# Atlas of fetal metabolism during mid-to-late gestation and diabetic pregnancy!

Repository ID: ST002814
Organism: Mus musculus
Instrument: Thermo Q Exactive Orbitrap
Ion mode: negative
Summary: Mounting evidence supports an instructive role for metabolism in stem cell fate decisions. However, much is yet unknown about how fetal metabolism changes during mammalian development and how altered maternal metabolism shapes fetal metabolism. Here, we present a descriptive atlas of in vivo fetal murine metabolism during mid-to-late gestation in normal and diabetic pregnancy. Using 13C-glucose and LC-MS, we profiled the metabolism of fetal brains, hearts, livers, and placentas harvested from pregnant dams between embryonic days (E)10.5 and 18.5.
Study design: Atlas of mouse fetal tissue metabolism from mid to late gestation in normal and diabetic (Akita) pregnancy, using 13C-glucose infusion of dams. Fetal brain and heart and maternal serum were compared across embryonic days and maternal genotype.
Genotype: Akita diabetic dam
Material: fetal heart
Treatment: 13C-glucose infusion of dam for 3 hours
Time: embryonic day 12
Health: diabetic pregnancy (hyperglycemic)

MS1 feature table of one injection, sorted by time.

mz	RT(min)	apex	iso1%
512.7339	19.02	1.6e4	-
611.6899	19.02	1.5e4	-
116.9250	19.09	1.2e5	-
496.7092	19.09	1.0e5	-
116.9403	19.09	8.4e4	-
160.9260	19.09	6.2e4	-
72.9747	19.09	6.2e4	-
160.9693	19.09	5.9e4	-
194.9477	19.09	4.7e4	-
416.7618	19.09	4.3e4	-
680.6469	19.09	3.8e4	-
72.9706	19.09	3.6e4	-
161.0023	19.09	3.3e4	-
620.7092	19.09	3.3e4	-
598.6634	19.09	3.3e4	-
536.7014	19.09	2.5e4	-
620.6447	19.09	2.2e4	-
570.6981	19.09	2.1e4	-
500.7442	19.09	2.0e4	-
878.4955	19.09	1.8e4	-
742.6469	19.09	1.7e4	-
644.6892	19.09	1.6e4	-
552.6752	19.09	1.6e4	-
237.1331	19.09	1.5e4	-
116.9434	19.14	2.1e5	-
116.9748	19.14	7.4e4	-
116.9907	19.14	6.6e4	-
72.9612	19.14	5.8e4	-
602.6732	19.14	4.8e4	-
664.6727	19.14	4.7e4	-
642.6909	19.14	3.7e4	-
718.6021	19.14	2.5e4	-
160.9757	19.14	2.5e4	-
780.6027	19.14	2.1e4	-
661.6679	19.14	1.9e4	-
182.9787	19.14	1.6e4	-
742.5816	19.14	1.4e4	-
116.9720	19.20	1.1e5	-
558.7092	19.20	4.6e4	-
618.6469	19.20	4.1e4	-
116.9493	19.20	4.0e4	-
182.9939	19.20	2.6e4	-
802.5836	19.20	2.3e4	-
182.9461	19.20	2.2e4	-
569.6993	19.20	1.8e4	-
519.7213	19.20	1.3e4	-
498.7074	19.26	4.4e4	-
116.9761	19.26	4.0e4	-
182.9735	19.26	2.7e4	-
182.9968	19.26	2.6e4	-
682.6449	19.26	2.3e4	-
818.5584	19.26	1.8e4	-
182.9802	19.31	2.1e4	-
508.7312	19.31	2.1e4	-
856.5121	19.31	1.6e4	-
619.6772	19.37	1.3e4	-
858.5105	19.37	1.1e4	-
91.0294	19.37	1.1e4	-
182.9901	19.43	6.9e4	-
574.6831	19.43	2.7e4	-
578.6839	19.43	1.6e4	-
160.9271	19.43	1.6e4	-
796.5773	19.43	1.5e4	-
758.6191	19.43	1.4e4	-
636.6187	19.43	1.3e4	-
392.7827	19.43	1.2e4	-
836.5302	19.43	1.1e4	-
669.6547	19.43	1.1e4	-
782.6017	19.43	1.0e4	-
634.6202	19.48	2.7e4	-
696.6210	19.48	2.7e4	-
432.7358	19.48	1.7e4	-
676.6369	19.48	1.6e4	-
720.6654	19.48	1.5e4	-
509.7302	19.48	1.5e4	-
401.7822	19.48	1.2e4	-
536.7273	19.54	6.4e4	-
376.7695	19.54	5.4e4	-
430.7378	19.54	5.0e4	-
596.6650	19.54	4.7e4	-
476.7258	19.54	3.2e4	-
538.7255	19.54	3.0e4	-
674.6382	19.54	3.0e4	-
514.6808	19.54	2.7e4	-
612.6382	19.54	2.3e4	-
660.6635	19.54	2.2e4	-
576.6810	19.54	1.9e4	-
734.5755	19.54	1.6e4	-
614.6366	19.54	1.6e4	-
627.6651	19.54	1.4e4	-
712.5942	19.54	1.3e4	-
517.7169	19.54	1.3e4	-
358.8376	19.54	9.0e3	-
436.7718	19.60	1.7e5	7
474.7277	19.60	7.4e4	-
512.6828	19.60	4.6e4	-
658.6651	19.60	4.1e4	-
636.6831	19.60	3.4e4	-
638.6815	19.60	2.2e4	-
498.7717	19.60	1.9e4	-
577.6864	19.60	1.7e4	-
178.9018	19.60	1.6e4	-
872.4871	19.60	1.4e4	-
834.5322	19.60	1.2e4	-
269.0534	19.60	9.8e3	-
182.9378	19.65	4.6e4	-
184.9867	19.65	2.4e4	-
340.8284	19.65	1.8e4	-
161.9431	19.65	9.5e3	-
314.8495	19.71	3.2e4	-
396.7942	19.71	1.5e4	-
514.7083	19.71	1.0e4	-
496.7516	19.71	1.0e4	-
272.8366	19.77	1.9e4	-
182.9790	19.77	1.5e4	-
392.7727	19.77	1.4e4	-
238.8837	19.77	1.3e4	-
458.7977	19.77	1.1e4	-
436.7867	19.77	1.1e4	-
232.9039	19.83	4.5e4	-
498.7352	19.83	1.7e4	-
190.8903	19.83	1.6e4	-
294.8501	19.83	1.5e4	-
276.8939	19.83	1.4e4	-
502.7589	19.83	1.3e4	-
403.9208	19.83	1.3e4	-
354.8174	19.83	1.1e4	-
406.8220	19.83	8.7e3	-
298.8755	19.88	4.9e4	-
376.7986	19.88	2.5e4	-
380.8209	19.88	2.5e4	-
365.9651	19.88	2.1e4	-
336.8075	19.88	2.0e4	-
442.7680	19.88	1.5e4	-
420.8130	19.88	1.5e4	-
482.7610	19.88	1.5e4	-
166.0602	19.88	1.3e4	-
303.9651	19.88	1.2e4	-
486.7843	19.88	1.2e4	-
312.8289	19.88	1.1e4	-
306.8664	19.88	1.1e4	-
254.8616	19.94	4.8e4	-
266.0095	19.94	4.7e4	-
156.9380	19.94	4.3e4	-
278.8763	19.94	3.1e4	-
324.8545	19.94	1.8e4	-
343.9574	19.94	1.8e4	-
387.9473	19.94	1.4e4	-
332.8639	19.94	1.3e4	-
338.8437	19.94	1.3e4	-
425.9028	19.94	1.3e4	-
388.8507	19.94	1.1e4	-
404.8392	19.94	1.1e4	-
266.8917	19.94	1.1e4	-
202.9385	19.94	9.7e3	-
378.7993	19.94	9.0e3	-
172.9156	20.00	7.6e4	-
216.9298	20.00	6.6e4	-
366.8424	20.00	4.4e4	-
210.9248	20.00	3.8e4	-
360.8242	20.00	3.0e4	-
320.8327	20.00	2.3e4	-
364.8470	20.00	2.1e4	-
222.9096	20.00	2.0e4	-
256.8624	20.00	1.8e4	-
426.7939	20.00	1.8e4	-
409.9289	20.00	1.6e4	-
466.7869	20.00	1.3e4	-
296.8549	20.00	1.2e4	-
196.9306	20.00	1.1e4	-
282.9019	20.06	4.1e4	-
288.8942	20.06	2.7e4	-
327.9836	20.06	2.5e4	-
432.8137	20.06	2.2e4	-
250.9176	20.06	2.1e4	-
306.0018	20.06	1.8e4	-
178.9326	20.06	1.4e4	-
322.8698	20.06	1.4e4	-
348.8733	20.06	1.3e4	-
349.9915	20.06	1.3e4	-
316.8913	20.06	1.3e4	-
192.9144	20.06	1.0e4	-
240.9208	20.06	9.6e3	-
322.8943	20.06	9.2e3	-
244.9046	20.12	1.4e5	-
238.8878	20.12	6.0e4	-
344.8505	20.12	2.7e4	-
174.9166	20.12	2.3e4	-
304.8592	20.12	2.2e4	-
270.8920	20.12	2.0e4	-
287.9915	20.12	1.9e4	-
393.9551	20.12	1.8e4	-
280.8810	20.12	1.2e4	-
246.9028	20.12	1.0e4	-
310.8763	20.18	6.3e4	-
240.8887	20.18	2.2e4	-
410.8211	20.18	1.6e4	-
325.1829	20.18	1.4e4	-
308.8808	20.18	1.2e4	-
450.8138	20.18	1.2e4	-
